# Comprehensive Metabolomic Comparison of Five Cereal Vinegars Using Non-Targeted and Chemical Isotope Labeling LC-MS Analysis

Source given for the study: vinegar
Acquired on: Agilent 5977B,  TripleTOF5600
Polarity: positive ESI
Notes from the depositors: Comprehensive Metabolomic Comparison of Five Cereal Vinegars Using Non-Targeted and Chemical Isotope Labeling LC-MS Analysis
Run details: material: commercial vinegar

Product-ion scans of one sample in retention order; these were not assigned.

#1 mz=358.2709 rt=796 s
strong (>30%): 199.179 86.097
medium (5-30%): 245.184 227.172
weak (<5%): 341.107 132.099 69.072

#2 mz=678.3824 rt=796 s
strong (>30%): 678.376 563.319 435.256 407.262 244.128 199.179
medium (5-30%): 563.293 355.231 227.101 86.096

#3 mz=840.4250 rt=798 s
strong (>30%): 840.421 597.301 244.128
medium (5-30%): 486.273 469.241 441.246 389.214 356.153 328.164 120.081

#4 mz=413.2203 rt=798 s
strong (>30%): 395.174 253.117 225.125 215.135 171.091 170.059 157.131 144.079 86.095 70.067

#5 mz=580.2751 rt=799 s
strong (>30%): 580.275
medium (5-30%): 562.272 562.251 560.258 471.174 465.210 415.236 372.179 354.187 348.122

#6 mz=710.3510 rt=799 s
strong (>30%): 710.357
medium (5-30%): 692.267 666.363 486.225 422.224 355.186 338.142 233.118 226.122 70.067

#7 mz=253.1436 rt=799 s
strong (>30%): 207.133 162.116 148.902 147.086 137.056 129.069 121.064 117.074 81.036
medium (5-30%): 105.073

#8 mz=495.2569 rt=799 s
strong (>30%): 495.254
medium (5-30%): 477.198 348.191 251.134 138.049
weak (<5%): 449.167 403.124 393.148 226.118 70.069

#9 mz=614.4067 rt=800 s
strong (>30%): 259.202 160.133
medium (5-30%): 416.257 415.251 398.259 367.246 333.170 269.184 268.169 197.128

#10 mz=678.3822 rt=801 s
strong (>30%): 563.314 435.262 407.267
medium (5-30%): 678.386 355.236 244.135 227.104 226.118 199.181 86.098

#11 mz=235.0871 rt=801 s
strong (>30%): 235.085 207.090 206.083 205.075
medium (5-30%): 179.067 178.066 152.061 151.054

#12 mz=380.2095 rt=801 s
strong (>30%): 380.210 267.170 154.084
medium (5-30%): 290.081 285.125 266.115 249.167 248.147 164.070 132.038

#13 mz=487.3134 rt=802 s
strong (>30%): 487.321 469.203 372.230 356.226 197.127 132.103 86.095
medium (5-30%): 395.163 355.136 162.054

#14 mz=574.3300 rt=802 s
strong (>30%): 330.198 229.151
medium (5-30%): 477.328 477.303 380.243 217.134 188.083 172.116 86.097 70.067

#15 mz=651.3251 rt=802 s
strong (>30%): 296.113 278.100 165.017 132.103
medium (5-30%): 605.062 360.186 327.173 250.112 232.091 121.028

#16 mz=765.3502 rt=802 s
strong (>30%): 747.366 747.287 720.307 634.272 410.178 410.135 382.154
medium (5-30%): 637.321 637.289 348.083

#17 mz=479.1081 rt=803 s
strong (>30%): 254.998 237.964 225.119 197.129 141.069 86.095
medium (5-30%): 461.254 372.112 269.143 174.022

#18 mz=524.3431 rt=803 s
strong (>30%): 524.338 506.200 328.230 310.217 215.138 120.085
medium (5-30%): 213.118 197.122 169.131 70.066

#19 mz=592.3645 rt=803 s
strong (>30%): 592.361 574.259 538.355 384.143 301.180 263.134 217.151 215.142
medium (5-30%): 340.166 331.171

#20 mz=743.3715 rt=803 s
strong (>30%): 743.374 244.131
medium (5-30%): 725.266 391.202 353.187 325.191 240.096 147.074 120.082 86.098

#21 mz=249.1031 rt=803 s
strong (>30%): 232.129 176.070 164.070 81.033
medium (5-30%): 176.138 175.128 172.116 120.079 110.024 53.041

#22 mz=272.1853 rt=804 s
strong (>30%): 272.187 254.180 236.156 156.892 105.072 81.067
medium (5-30%): 175.107 137.061 91.058 79.058

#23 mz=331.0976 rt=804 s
strong (>30%): 285.091
medium (5-30%): 313.193 313.038 303.105 242.077 171.095 160.074 150.982 132.082 98.985

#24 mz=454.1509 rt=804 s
strong (>30%): 454.150 262.106 244.094 241.163
medium (5-30%): 311.164 274.112 242.160 175.035 174.090 144.102

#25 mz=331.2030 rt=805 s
strong (>30%): 285.091
medium (5-30%): 331.202 313.200 303.094 215.072 187.084 160.079 150.983 142.064 98.982

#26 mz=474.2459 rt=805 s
strong (>30%): 361.196 360.196 264.140 263.139 70.066
medium (5-30%): 474.252 212.146 211.144 183.151 71.070

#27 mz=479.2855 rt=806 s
strong (>30%): 314.206 279.170 201.125 173.127
medium (5-30%): 479.285 380.178 295.160 166.090 86.097 74.057

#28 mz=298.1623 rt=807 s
strong (>30%): 298.163 282.051 249.989
medium (5-30%): 280.160 265.015 226.107 208.032 206.020 189.973 73.049

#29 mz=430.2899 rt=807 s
strong (>30%): 271.139 158.115 144.065
medium (5-30%): 317.165 271.204 253.117 200.061 182.047 172.083 112.110

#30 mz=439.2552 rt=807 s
strong (>30%): 215.138 70.067
medium (5-30%): 325.134 322.169 321.169 280.144 197.131 178.073 134.098 86.098

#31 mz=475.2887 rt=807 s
strong (>30%): 475.282 229.154 215.137
medium (5-30%): 362.191 265.138 263.136 219.150 212.149 120.082 70.067

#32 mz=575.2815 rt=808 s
strong (>30%): 410.201 382.209 317.140 317.126 297.113 240.096 143.118
medium (5-30%): 557.252 410.221 364.196

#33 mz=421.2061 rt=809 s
strong (>30%): 421.211
medium (5-30%): 349.186 337.188 292.225 274.208 262.072 242.148 234.081 151.035 128.060

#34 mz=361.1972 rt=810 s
strong (>30%): 186.149 72.083
medium (5-30%): 308.242 214.143 186.092 182.081 148.059 84.044 70.064 55.057

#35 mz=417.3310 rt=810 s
strong (>30%): 417.329 144.102
medium (5-30%): 399.326 399.212 381.319 364.286 258.190 177.057 145.106 109.104

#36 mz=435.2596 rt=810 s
strong (>30%): 417.183 322.139 270.181 265.155 242.185 171.111 166.087 120.083 86.097 72.082

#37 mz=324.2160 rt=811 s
strong (>30%): 324.214 306.207 288.200
medium (5-30%): 204.148 204.134 177.113 150.089 136.075 135.064 123.066

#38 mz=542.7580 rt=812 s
strong (>30%): 451.225 389.174 263.141 226.120 136.074 70.068
medium (5-30%): 278.138 209.092 181.100 115.085

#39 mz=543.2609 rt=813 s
strong (>30%): 543.256 487.225 389.184 263.140 226.120 136.070 70.067
medium (5-30%): 264.143 261.120 189.053

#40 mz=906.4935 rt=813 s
strong (>30%): 906.488 801.449
medium (5-30%): 783.428 693.377 688.360 587.310 580.298 475.260 457.251 344.167

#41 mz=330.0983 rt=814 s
strong (>30%): 165.018
medium (5-30%): 201.104 173.102 144.075 127.049 121.027 107.047 97.029 79.054 65.041

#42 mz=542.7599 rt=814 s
strong (>30%): 389.183 263.138 226.119 70.067
medium (5-30%): 488.248 486.234 471.241 209.093 181.106 136.074

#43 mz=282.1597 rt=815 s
strong (>30%): 264.147
medium (5-30%): 282.159 248.114 236.137 188.107 181.091 170.095 128.060 95.063
weak (<5%): 220.106

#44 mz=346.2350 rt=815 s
strong (>30%): 173.130 146.118 86.098 72.084
medium (5-30%): 300.127 201.118 128.105 98.984 87.053 60.048

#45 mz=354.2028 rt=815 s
strong (>30%): 144.101 70.067
medium (5-30%): 241.153 183.149 183.111 72.085
weak (<5%): 278.107 257.181 84.050 69.072

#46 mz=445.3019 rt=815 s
strong (>30%): 245.183 201.121 173.127 86.097
medium (5-30%): 445.296 314.202 128.106
weak (<5%): 199.174 69.072 60.046

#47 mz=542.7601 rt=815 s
strong (>30%): 263.139 226.119 70.069
medium (5-30%): 486.238 389.170 323.181 296.191 209.092 198.126 136.077

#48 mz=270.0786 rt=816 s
strong (>30%): 224.130 211.042 181.079 165.035
medium (5-30%): 229.053 197.114 183.089 182.096 168.074 167.070

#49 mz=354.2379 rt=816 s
strong (>30%): 183.149 144.100 70.066
medium (5-30%): 336.266 318.243 270.223 236.081 211.143 183.112 86.095

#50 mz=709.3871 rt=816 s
strong (>30%): 594.322 481.240 368.154
medium (5-30%): 453.243 351.127 257.126 240.095 222.086
weak (<5%): 594.266 566.345

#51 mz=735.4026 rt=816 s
strong (>30%): 620.336 507.253 394.172
medium (5-30%): 735.403 592.340 479.261 366.182 283.138 209.089 186.086

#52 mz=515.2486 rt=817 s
strong (>30%): 515.254 307.175 307.156 144.104 136.076 70.065
medium (5-30%): 323.059 208.063 181.096 156.078

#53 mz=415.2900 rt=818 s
strong (>30%): 415.289 397.289 379.300 144.101 129.103 86.096
medium (5-30%): 362.269 344.117 245.187 232.084

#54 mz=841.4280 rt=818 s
strong (>30%): 841.428 470.244 469.240 244.128
medium (5-30%): 617.315 598.298 470.264 245.129 227.117 226.119

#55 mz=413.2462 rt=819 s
strong (>30%): 395.292 395.236 296.191 220.066 201.091 185.123 157.132 147.083 86.099 70.070

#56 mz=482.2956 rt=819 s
strong (>30%): 482.299 339.202 226.117
medium (5-30%): 464.197 339.192 257.189 242.156 144.099 115.085 70.066

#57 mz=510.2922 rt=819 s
strong (>30%): 173.091
medium (5-30%): 492.271 492.227 379.200 367.227 308.159 287.097 249.116 86.099 70.065

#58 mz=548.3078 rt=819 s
strong (>30%): 263.138
medium (5-30%): 548.309 396.148 362.207 332.131 325.091 268.158 188.090 72.081 70.068

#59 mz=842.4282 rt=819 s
strong (>30%): 842.425 244.127
medium (5-30%): 696.343 599.324 471.256 471.238 470.241 469.248 245.135 226.116

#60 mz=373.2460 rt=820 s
strong (>30%): 268.998 267.004 252.964 186.123 73.049
medium (5-30%): 357.068 283.059 283.045 133.010 127.090

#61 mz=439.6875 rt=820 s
strong (>30%): 439.692 431.180 417.164 408.665 197.127 169.133 144.101 70.067
medium (5-30%): 304.130 296.190

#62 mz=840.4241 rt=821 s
strong (>30%): 840.432 469.242 244.130
medium (5-30%): 616.310 597.305 488.247 452.213 373.184 226.118 147.076

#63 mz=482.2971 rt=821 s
strong (>30%): 482.295 339.201 226.120
medium (5-30%): 464.230 294.176 257.177 198.123 144.101 115.085 70.067

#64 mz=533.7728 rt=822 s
strong (>30%): 339.201 244.129
medium (5-30%): 353.193 245.131 225.129 217.129 198.126 147.079 84.046 70.067

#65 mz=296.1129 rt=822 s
strong (>30%): 165.015 121.026 65.041
medium (5-30%): 232.093 192.101 149.021 120.078 97.028 93.038 86.098

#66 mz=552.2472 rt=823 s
strong (>30%): 552.252 213.122
medium (5-30%): 543.747 529.728 521.219 294.139 199.174 70.067
weak (<5%): 416.682 86.099

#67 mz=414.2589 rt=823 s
strong (>30%): 370.174 301.180 267.167 211.142 204.125 183.150 86.095 70.067
medium (5-30%): 396.258 143.123

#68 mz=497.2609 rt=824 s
strong (>30%): 273.141 257.194
medium (5-30%): 497.265 480.175 480.156 479.185 361.119 258.189 213.114 70.067

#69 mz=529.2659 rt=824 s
strong (>30%): 511.283 321.192 321.178 321.164 224.124 217.130 70.069
medium (5-30%): 511.211 511.189 228.136

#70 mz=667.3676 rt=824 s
strong (>30%): 667.362 520.317 443.248 421.246 393.258 322.176 247.126 197.125 169.134
medium (5-30%): 492.331

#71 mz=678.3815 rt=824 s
strong (>30%): 563.321 450.239 422.241 183.149
medium (5-30%): 678.380 535.338 337.141 324.224 309.156 211.147

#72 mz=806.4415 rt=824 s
strong (>30%): 806.434 563.311 339.206 244.126
medium (5-30%): 788.335 582.321 450.240 450.218 311.217 226.116

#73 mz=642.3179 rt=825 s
strong (>30%): 642.313 495.258
medium (5-30%): 624.273
weak (<5%): 588.320 552.165 513.187 438.213 392.157 349.225 209.100

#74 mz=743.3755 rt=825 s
strong (>30%): 743.378 578.290 465.210
medium (5-30%): 550.283 451.278 354.177 354.165 337.158 325.176 209.092

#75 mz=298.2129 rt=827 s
strong (>30%): 282.051 249.986
medium (5-30%): 266.013 248.984 205.019 192.008 179.002 167.069 157.136 73.050

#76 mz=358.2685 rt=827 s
strong (>30%): 199.182 86.099
medium (5-30%): 341.096 340.289 312.094 245.188 227.171 189.101 172.094 160.073

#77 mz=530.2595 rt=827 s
strong (>30%): 272.163 263.138 70.068
medium (5-30%): 530.265 320.161 268.172 255.134 211.141 175.107 158.082

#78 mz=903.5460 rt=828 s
strong (>30%): 903.536 475.254 451.289
medium (5-30%): 362.165 338.205

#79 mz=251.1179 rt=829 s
strong (>30%): 81.036
medium (5-30%): 224.109 169.065 163.079 115.057 72.085 53.043
weak (<5%): 51.027

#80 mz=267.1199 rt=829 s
strong (>30%): 267.123 249.077 193.135 136.036 108.045 80.052
medium (5-30%): 147.016 145.113 91.053 84.047

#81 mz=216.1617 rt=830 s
strong (>30%): 198.109 128.068 126.090 72.048 70.069
medium (5-30%): 125.095 120.090 105.067 95.083 82.076

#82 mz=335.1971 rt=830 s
strong (>30%): 335.194 144.099 81.035 70.067
medium (5-30%): 267.105 253.094 187.086 160.078 149.017 131.006

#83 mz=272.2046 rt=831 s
strong (>30%): 183.072 159.120 158.118 71.069 70.067
medium (5-30%): 254.082 226.097 116.069 87.100 86.100

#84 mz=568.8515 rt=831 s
strong (>30%): 523.165 295.172 203.126 149.081 147.099
medium (5-30%): 295.100 279.048 147.118 73.068 70.067

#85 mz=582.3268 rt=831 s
strong (>30%): 582.321 354.187
medium (5-30%): 467.279 467.255 439.267 353.195 353.176 240.097 213.116 86.099

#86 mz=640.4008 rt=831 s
strong (>30%): 640.396
medium (5-30%): 509.275 430.259 317.134 211.145 183.147 70.068
weak (<5%): 324.228 297.179 86.099

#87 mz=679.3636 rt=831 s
strong (>30%): 564.297 435.262 407.265
medium (5-30%): 475.254 356.224 294.180 227.106 209.087 199.181 86.096

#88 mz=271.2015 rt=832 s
strong (>30%): 158.116 70.067
medium (5-30%): 144.101 116.068 86.096 69.072

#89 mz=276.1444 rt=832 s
strong (>30%): 158.116 86.096
medium (5-30%): 168.087 164.071 148.911 102.061 79.053
weak (<5%): 202.051 160.098 70.064

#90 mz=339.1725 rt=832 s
strong (>30%): 339.175
medium (5-30%): 322.123 321.155 190.083 168.082 167.071 123.044 83.048 55.058
weak (<5%): 144.083

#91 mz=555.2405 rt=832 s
strong (>30%): 537.196 471.283 244.126 215.140 156.075 70.067
medium (5-30%): 315.041 278.209 259.184 194.085

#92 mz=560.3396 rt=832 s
strong (>30%): 560.336
medium (5-30%): 290.107 268.026 263.086 211.057 203.135 149.077 147.096 131.068 73.068

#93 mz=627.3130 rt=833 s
strong (>30%): 627.308 419.229 272.158
medium (5-30%): 609.275 255.135 245.124 175.105 158.080 120.082 70.067

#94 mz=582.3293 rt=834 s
strong (>30%): 582.322
medium (5-30%): 467.257 465.219 439.271 438.248 354.183 354.168 353.181 326.195 240.090

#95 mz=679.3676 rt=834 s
strong (>30%): 679.364 564.305 407.267 245.113
medium (5-30%): 661.344 435.273 435.248 356.222 294.179 86.097

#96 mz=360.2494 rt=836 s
strong (>30%): 342.096 314.099 268.095 244.094 187.143 163.039 146.121 86.098
medium (5-30%): 228.060 134.060

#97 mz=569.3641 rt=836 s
strong (>30%): 569.362 467.259 343.196 309.141 229.154
medium (5-30%): 341.223 341.204 267.133 227.173 199.182

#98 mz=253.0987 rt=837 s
strong (>30%): 253.099 238.073 177.055 169.082 158.059 149.065 145.029 117.033 89.040 80.049

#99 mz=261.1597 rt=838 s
strong (>30%): 261.157 173.105 147.093 132.069
medium (5-30%): 201.885 159.096 146.083 145.077 131.063 103.059

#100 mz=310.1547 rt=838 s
strong (>30%): 310.153 224.118
medium (5-30%): 237.125 236.117 222.103 207.093 195.090 190.083 182.087 181.073

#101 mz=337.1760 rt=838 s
strong (>30%): 166.083 144.100 120.079 72.083
medium (5-30%): 291.085 265.133 253.071 172.085 166.094 55.056

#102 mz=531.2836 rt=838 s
strong (>30%): 531.279 360.192 263.142
medium (5-30%): 513.179 416.230 303.132 269.148 241.150 178.087 144.101

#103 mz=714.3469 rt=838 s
strong (>30%): 475.257
medium (5-30%): 714.349 696.335 581.270 553.278 342.178 337.151 314.189 245.130 217.135

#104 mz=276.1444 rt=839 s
strong (>30%): 212.105 187.085 158.115 86.098
medium (5-30%): 258.099 230.121 167.081 162.091 128.063 69.072

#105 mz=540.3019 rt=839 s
strong (>30%): 540.305 409.207 391.199 381.212 363.205 209.093 173.128
medium (5-30%): 296.126 181.096 86.098

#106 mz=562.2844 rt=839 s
strong (>30%): 562.283
medium (5-30%): 449.194 336.115
weak (<5%): 448.202 403.203 373.184 318.107 274.118 249.079 231.066

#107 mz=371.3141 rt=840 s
strong (>30%): 355.070 266.999 250.971
medium (5-30%): 281.052 265.024 248.991 222.934 207.032 133.015 73.048

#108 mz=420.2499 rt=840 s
strong (>30%): 420.251 307.164 211.143 210.108 183.151 70.067
medium (5-30%): 402.170 391.178 389.163 136.076

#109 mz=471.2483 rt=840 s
strong (>30%): 471.246 197.125 86.098
medium (5-30%): 453.147 290.150 255.175 238.144 148.090 116.068 70.070

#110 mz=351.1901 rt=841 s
strong (>30%): 351.186 238.105
weak (<5%): 252.086 220.098 218.085 164.071 142.088 120.083

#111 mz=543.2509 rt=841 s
strong (>30%): 543.248 452.218 263.137 226.114 181.096 136.080 70.067
medium (5-30%): 525.215 390.167 136.073

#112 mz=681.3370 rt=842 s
strong (>30%): 681.338
medium (5-30%): 663.315 550.247 522.257 437.161 409.165
weak (<5%): 467.162 251.155 223.150 110.071

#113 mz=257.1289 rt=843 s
strong (>30%): 160.075
medium (5-30%): 168.084 166.076 165.064 142.068 132.077 132.039 117.058 104.051 98.061

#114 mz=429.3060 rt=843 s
strong (>30%): 411.254 383.164 295.135 245.184 157.132 86.098
medium (5-30%): 411.275 185.133 185.121 69.070

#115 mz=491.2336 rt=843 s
strong (>30%): 265.067
medium (5-30%): 263.146 86.097 70.067
weak (<5%): 263.087 201.120 199.186 199.174

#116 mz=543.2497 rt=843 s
strong (>30%): 543.242 507.212 452.213 263.140 227.100 226.120 136.075 70.069
medium (5-30%): 364.138 188.094

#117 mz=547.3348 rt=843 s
strong (>30%): 547.327 303.156 275.160 162.077
medium (5-30%): 529.173 416.244 416.222 388.245 257.140 211.154

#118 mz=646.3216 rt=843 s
strong (>30%): 628.327 583.289 325.171 245.115 217.138 194.116
medium (5-30%): 340.126 337.156 181.092 70.067
